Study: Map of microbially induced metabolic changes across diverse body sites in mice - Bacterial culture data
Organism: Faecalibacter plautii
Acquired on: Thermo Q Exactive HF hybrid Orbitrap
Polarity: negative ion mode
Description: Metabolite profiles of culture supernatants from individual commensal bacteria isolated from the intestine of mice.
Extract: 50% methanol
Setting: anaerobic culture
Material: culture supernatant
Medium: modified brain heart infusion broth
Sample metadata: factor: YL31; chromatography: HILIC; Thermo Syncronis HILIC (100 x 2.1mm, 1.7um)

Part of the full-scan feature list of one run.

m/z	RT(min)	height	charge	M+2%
182.810	5.50	1.9e4	-	-
171.029	5.50	1.7e4	-	-
204.791	5.50	1.6e4	-	-
505.165	5.50	1.5e4	-	-
385.012	5.50	1.4e4	-	-
146.906	5.50	1.2e4	-	-
296.037	5.50	1.2e4	-	-
206.789	5.50	1.2e4	-	-
344.127	5.50	1.1e4	-	-
162.838	5.51	4.9e4	-	-
208.028	5.51	2.7e4	-	-
369.176	5.51	2.0e4	-	-
290.102	5.51	1.7e4	-	-
189.040	5.51	1.2e4	-	-
239.139	5.51	1.2e4	-	-
160.841	5.53	5.1e4	-	-
341.063	5.53	3.1e4	-	-
277.154	5.53	2.9e4	-	-
180.113	5.53	1.9e4	-	-
185.949	5.53	1.5e4	-	-
164.835	5.53	1.2e4	-	-
271.129	5.53	1.1e4	-	-
139.984	5.54	5.0e4	-	-
287.124	5.54	4.7e4	-	-
390.103	5.54	2.0e4	-	-
419.079	5.54	1.7e4	-	-
185.845	5.54	1.3e4	-	-
305.086	5.54	1.3e4	-	-
368.082	5.54	1.1e4	-	-
342.238	5.55	3.3e4	1	-
260.022	5.55	2.3e4	-	-
270.145	5.55	2.0e4	-	-
183.847	5.55	2.0e4	-	-
385.150	5.55	1.6e4	-	-
566.281	5.55	1.5e4	-	-
449.107	5.55	1.3e4	-	-
423.233	5.55	1.1e4	-	-
174.040	5.56	5.7e4	-	-
311.157	5.56	4.2e4	-	-
324.080	5.56	2.6e4	-	-
526.232	5.56	1.9e4	1	-
388.171	5.56	1.6e4	-	-
328.186	5.56	1.1e4	-	-
196.072	5.58	8.3e4	1	-
250.059	5.58	2.1e4	-	-
282.069	5.59	3.3e4	-	-
503.213	5.59	2.9e4	1	-
304.114	5.59	1.6e4	-	-
194.996	5.59	1.3e4	-	-
299.098	5.59	1.3e4	-	-
260.088	5.59	1.3e4	-	-
90.933	5.60	6.9e4	-	-
140.986	5.60	2.4e4	-	-
441.234	5.60	1.6e4	-	-
92.929	5.61	2.6e4	-	-
375.139	5.61	1.3e4	-	-
392.142	5.63	4.8e4	1	-
209.066	5.63	1.7e4	-	-
128.932	5.64	9.9e4	-	-
259.092	5.64	3.9e4	-	-
311.011	5.64	2.8e4	-	-
82.946	5.64	1.6e4	-	-
130.929	5.64	1.2e4	-	-
453.197	5.64	1.1e4	-	-
156.877	5.64	1.1e4	-	-
309.014	5.65	4.5e4	-	-
342.165	5.66	9.1e4	1	-
291.097	5.66	3.7e4	-	-
112.040	5.66	2.2e4	-	-
89.040	5.66	1.8e4	-	-
181.117	5.66	1.2e4	-	-
263.139	5.67	4.8e4	-	-
227.049	5.67	3.6e4	-	-
98.972	5.67	3.0e4	-	-
368.192	5.67	2.5e4	-	-
414.198	5.67	2.3e4	-	-
282.996	5.67	2.2e4	-	-
453.208	5.67	1.8e4	-	-
404.169	5.67	1.7e4	-	-
372.095	5.67	1.7e4	-	-
425.203	5.69	4.9e4	1	-
188.056	5.69	3.4e4	-	-
263.102	5.69	2.2e4	-	-
376.150	5.70	3.5e4	1	-
425.239	5.70	2.8e4	-	-
146.982	5.70	2.4e4	-	-
331.103	5.71	4.9e4	-	-
308.983	5.71	4.2e4	1	-
280.995	5.71	3.0e4	-	-
257.113	5.71	2.2e4	-	-
240.054	5.71	2.1e4	-	-
295.063	5.71	1.4e4	-	-
241.043	5.71	1.1e4	-	-
273.144	5.71	1.1e4	-	-
332.124	5.72	9.0e4	1	-
166.054	5.72	6.4e4	-	-
244.066	5.72	2.7e4	-	-
179.879	5.72	1.1e4	-	-
432.028	5.74	1.1e4	-	-
320.075	5.75	4.8e4	-	-
179.883	5.75	1.5e4	-	-
181.116	5.75	1.5e4	-	-
284.098	5.76	3.2e4	-	-
260.915	5.76	2.9e4	-	-
112.051	5.76	2.6e4	-	-
310.113	5.76	2.2e4	-	-
204.050	5.76	1.7e4	-	-
322.072	5.76	1.7e4	-	-
305.098	5.77	4.4e4	1	-
328.223	5.77	2.7e4	1	-
152.057	5.77	1.4e4	-	-
159.040	5.77	1.3e4	-	-
162.067	5.79	2.4e4	-	-
256.058	5.79	1.8e4	-	-
220.082	5.79	1.1e4	-	-
249.135	5.80	1.0e5	1	-
409.217	5.80	5.0e4	1	-
427.218	5.80	3.3e4	1	-
261.108	5.80	2.5e4	-	-
331.080	5.80	2.1e4	-	-
362.134	5.80	2.0e4	-	-
450.244	5.80	1.3e4	-	-
311.139	5.80	1.3e4	-	-
515.236	5.80	1.2e4	-	-
254.012	5.80	1.2e4	-	-
295.140	5.80	1.1e4	-	-
314.171	5.81	8.3e4	1	-
459.317	5.81	7.0e4	1	-
329.079	5.81	3.2e4	-	-
265.131	5.81	3.1e4	-	-
365.129	5.81	2.8e4	-	-
369.176	5.81	2.7e4	-	-
287.113	5.81	2.3e4	-	-
230.152	5.81	2.1e4	-	-
336.153	5.81	2.1e4	-	-
313.116	5.81	2.0e4	-	-
514.260	5.81	1.9e4	-	-
341.168	5.81	1.6e4	-	-
468.244	5.81	1.3e4	-	-
269.149	5.81	1.3e4	-	-
273.108	5.81	1.2e4	-	-
359.085	5.84	5.5e4	1	-
425.239	5.84	5.4e4	1	-
438.111	5.85	3.8e4	-	-
158.045	5.85	1.6e4	-	-
160.841	5.85	1.3e4	-	-
162.838	5.85	1.2e4	-	-
89.040	5.85	1.1e4	-	-
136.862	5.86	7.8e4	-	-
498.201	5.86	7.0e4	1	-
217.082	5.86	4.7e4	-	-
392.142	5.86	2.7e4	-	-
376.150	5.86	2.6e4	-	-
404.145	5.86	1.6e4	-	-
138.860	5.86	1.3e4	-	-
260.040	5.86	1.2e4	-	-
137.986	5.86	1.2e4	-	-
438.147	5.86	1.1e4	-	-
189.051	5.87	4.0e4	-	-
396.137	5.87	3.9e4	1	-
350.132	5.87	2.9e4	-	-
146.045	5.87	2.1e4	-	-
316.096	5.87	2.1e4	-	-
364.127	5.87	1.8e4	-	-
428.074	5.87	1.1e4	-	-
257.113	5.88	9.9e4	1	-
261.127	5.88	6.1e4	1	-
187.072	5.88	3.6e4	-	-
136.861	5.88	2.1e4	-	-
360.122	5.88	1.3e4	-	-
429.161	5.88	1.1e4	-	-
316.165	5.90	2.2e4	-	-
145.941	5.90	1.9e4	-	-
189.931	5.91	3.0e4	-	-
403.161	5.91	1.7e4	-	-
356.145	5.92	9.4e4	1	-
430.028	5.92	3.1e4	1	-
185.949	5.92	2.5e4	-	-
94.995	5.92	2.1e4	-	-
550.359	5.92	1.7e4	-	-
378.127	5.92	1.4e4	-	-
209.066	5.92	1.4e4	-	-
338.858	5.92	1.4e4	-	-
332.099	5.94	5.6e4	-	-
374.207	5.94	3.1e4	-	-
256.935	5.94	1.8e4	-	-
262.910	5.94	1.2e4	-	-
692.396	5.94	1.1e4	1	-
634.268	5.95	2.0e4	-	-
498.015	5.95	1.2e4	-	-
399.187	5.95	1.1e4	-	-
295.140	5.96	9.4e4	1	-
334.151	5.96	4.4e4	1	-
471.259	5.96	2.6e4	1	-
339.166	5.96	2.4e4	1	-
215.066	5.96	2.3e4	-	-
439.218	5.96	2.2e4	-	-
285.111	5.96	1.8e4	-	-
277.154	5.97	6.9e4	1	-
516.181	5.97	3.1e4	1	-
342.129	5.97	1.2e4	-	-
482.260	5.97	1.1e4	-	-
89.009	5.99	1.2e4	-	-
85.029	6.00	2.3e4	-	-
262.092	6.00	1.7e4	-	-
362.134	6.00	1.5e4	-	-
129.019	6.01	7.0e4	-	-
228.062	6.01	4.6e4	1	-
173.008	6.01	4.4e4	-	-
463.179	6.01	3.4e4	1	-
314.134	6.01	3.3e4	1	-
136.909	6.01	2.9e4	-	-
186.113	6.01	2.0e4	-	-
112.963	6.01	1.5e4	-	-
243.097	6.01	1.5e4	-	-
194.990	6.01	1.5e4	-	-
174.001	6.01	1.4e4	-	-
178.920	6.01	1.2e4	-	-
170.870	6.01	1.1e4	-	-
124.001	6.01	1.1e4	-	-
327.130	6.02	8.3e4	1	-
180.899	6.02	7.3e4	-	-
229.118	6.02	4.6e4	1	-
231.043	6.02	4.4e4	-	-
465.158	6.02	2.1e4	1	-
240.910	6.02	2.0e4	-	-
394.194	6.02	2.0e4	-	-
201.037	6.05	3.0e4	-	-
253.082	6.05	2.3e4	-	-
182.896	6.05	2.1e4	-	-
104.035	6.05	1.9e4	-	-
404.145	6.05	1.8e4	-	-
360.122	6.05	1.5e4	-	-
296.064	6.05	1.4e4	-	-
413.202	6.05	1.1e4	-	-
239.076	6.05	1.1e4	-	-
296.124	6.05	1.1e4	-	-
147.938	6.06	2.2e4	-	-
360.195	6.06	1.2e4	-	-
259.056	6.06	1.1e4	-	-
387.285	6.06	1.1e4	-	-
340.223	6.07	9.1e4	1	-
491.153	6.07	7.0e4	1	7
144.943	6.07	6.4e4	-	-
355.161	6.07	5.8e4	1	-
235.925	6.07	5.7e4	-	-
336.857	6.07	3.6e4	-	-
553.122	6.07	3.1e4	1	-
129.016	6.07	2.8e4	-	-
543.166	6.07	2.8e4	1	-
454.195	6.07	1.6e4	-	-
314.207	6.07	1.6e4	-	-
259.129	6.07	1.4e4	-	-
100.953	6.07	1.2e4	-	-
621.109	6.07	1.1e4	-	-
191.931	6.09	4.6e4	-	-
559.140	6.09	1.9e4	-	-
409.217	6.10	1.4e4	-	-
468.244	6.10	1.2e4	-	-
295.126	6.11	1.0e5	-	-
192.928	6.11	9.0e4	-	-
311.100	6.11	2.8e4	-	-
112.963	6.11	2.3e4	-	-
327.063	6.11	2.0e4	-	-
394.100	6.11	1.6e4	-	-
396.212	6.11	1.3e4	-	-
369.176	6.12	5.4e4	1	-
378.127	6.12	3.4e4	1	-
414.064	6.12	3.3e4	1	-
299.097	6.12	1.9e4	-	-
118.930	6.12	1.4e4	-	-
388.117	6.14	3.2e4	-	-
362.134	6.14	1.4e4	-	-
229.046	6.15	4.0e4	-	-
302.150	6.15	2.4e4	-	-
172.985	6.15	2.1e4	-	-
274.889	6.15	1.9e4	-	-
503.286	6.15	1.5e4	1	-
188.932	6.16	9.5e4	-	-
242.077	6.16	3.0e4	-	-
306.093	6.16	2.4e4	-	-
98.906	6.16	1.3e4	-	-
258.097	6.16	1.2e4	-	-
295.111	6.17	2.0e4	-	-
459.154	6.18	5.5e4	1	-
150.055	6.18	4.0e4	-	-
314.207	6.18	3.0e4	1	-
352.161	6.18	2.3e4	-	-
391.172	6.18	1.9e4	-	-
247.111	6.18	1.9e4	-	-
192.932	6.18	1.8e4	-	-
384.212	6.18	1.3e4	-	-
396.187	6.18	1.2e4	-	-
84.990	6.20	9.2e4	-	-
283.126	6.20	9.2e4	1	-
351.113	6.20	1.6e4	-	-
299.100	6.20	1.4e4	-	-
481.136	6.20	1.4e4	-	-
303.134	6.20	1.2e4	-	-
408.210	6.20	1.1e4	-	-
296.129	6.21	1.3e4	-	-
379.087	6.21	1.1e4	-	-
253.043	6.22	5.3e4	-	-
363.113	6.22	2.9e4	-	-
396.137	6.23	2.9e4	-	-
299.918	6.23	2.7e4	-	-
329.114	6.23	2.5e4	-	-
273.072	6.23	2.0e4	-	-
350.132	6.23	1.8e4	-	-
321.030	6.23	1.5e4	-	-
431.100	6.23	1.3e4	-	-
112.963	6.24	1.0e5	-	-
283.119	6.24	3.8e4	1	-
267.091	6.24	2.9e4	-	-
123.911	6.24	2.9e4	-	-
112.975	6.24	1.6e4	-	-
395.892	6.24	1.6e4	-	-
634.322	6.24	1.3e4	-	-
308.959	6.24	1.3e4	-	-
112.963	6.25	9.9e4	-	-
342.876	6.25	6.2e4	-	-
151.996	6.25	2.8e4	-	-
165.902	6.25	1.1e4	-	-
113.007	6.26	9.0e4	-	-
293.149	6.26	5.6e4	-	-
394.194	6.26	2.6e4	1	-
256.919	6.26	2.1e4	-	-
361.137	6.26	1.9e4	-	-
243.061	6.26	1.3e4	-	-
358.179	6.27	3.2e4	1	-
112.995	6.27	2.1e4	-	-
179.883	6.27	1.7e4	-	-
378.163	6.27	1.1e4	-	-
263.139	6.29	1.0e5	1	-
121.913	6.29	9.2e4	-	-
180.875	6.29	6.6e4	-	-
224.998	6.29	4.9e4	-	-
331.126	6.29	4.4e4	-	-
399.113	6.29	2.0e4	-	-
425.202	6.29	1.6e4	-	-
190.842	6.29	1.3e4	-	-
194.892	6.29	1.2e4	-	-
129.975	6.30	3.3e4	-	-
113.307	6.30	1.1e4	-	-
113.009	6.31	7.0e4	-	-
314.134	6.31	3.5e4	-	-
182.874	6.32	3.0e4	-	-
112.975	6.32	2.4e4	-	-
180.927	6.32	1.3e4	-	-
316.165	6.33	1.6e4	-	-
211.081	6.34	6.3e4	-	-
318.736	6.34	5.5e4	-	-
546.837	6.34	4.2e4	-	-
324.906	6.34	2.3e4	-	-
423.944	6.34	2.0e4	-	-
556.047	6.34	1.9e4	-	-
100.933	6.34	1.7e4	-	-
219.983	6.34	1.5e4	-	-
748.830	6.34	1.3e4	-	-
426.166	6.34	1.2e4	-	-
559.919	6.34	1.0e4	-	-
530.863	6.35	8.4e4	-	-
113.007	6.35	5.3e4	-	-
367.905	6.35	2.3e4	-	-
300.119	6.35	1.8e4	-	-
462.181	6.35	1.2e4	-	-
427.181	6.35	1.1e4	-	-
355.957	6.36	3.1e4	-	-
112.995	6.36	2.7e4	-	-
112.977	6.36	2.7e4	-	-
235.119	6.36	2.5e4	-	-
146.908	6.36	1.6e4	-	-
220.965	6.36	1.4e4	-	-
332.999	6.36	1.1e4	-	-
292.985	6.37	6.3e4	-	-
598.851	6.37	5.2e4	-	-
420.072	6.37	3.5e4	-	-
428.959	6.37	2.9e4	-	-
331.001	6.37	2.4e4	-	-
234.100	6.37	2.1e4	-	-
734.825	6.37	1.6e4	-	-
330.898	6.37	1.5e4	-	-
580.908	6.37	1.4e4	-	-
279.108	6.38	1.1e5	1	-
469.898	6.38	6.9e4	1	11
360.973	6.38	4.4e4	-	-
287.970	6.38	3.3e4	-	-
328.902	6.38	2.9e4	-	-
706.850	6.38	2.4e4	-	-
664.869	6.38	2.4e4	-	-
578.866	6.38	2.1e4	-	-
625.244	6.38	1.7e4	-	-
564.934	6.38	1.6e4	-	-
424.935	6.38	1.5e4	-	-
182.976	6.39	5.0e4	-	-
557.257	6.39	4.9e4	1	-
392.894	6.39	3.1e4	-	-
666.838	6.39	3.1e4	-	-
422.937	6.39	2.8e4	-	-
496.947	6.39	2.3e4	-	-
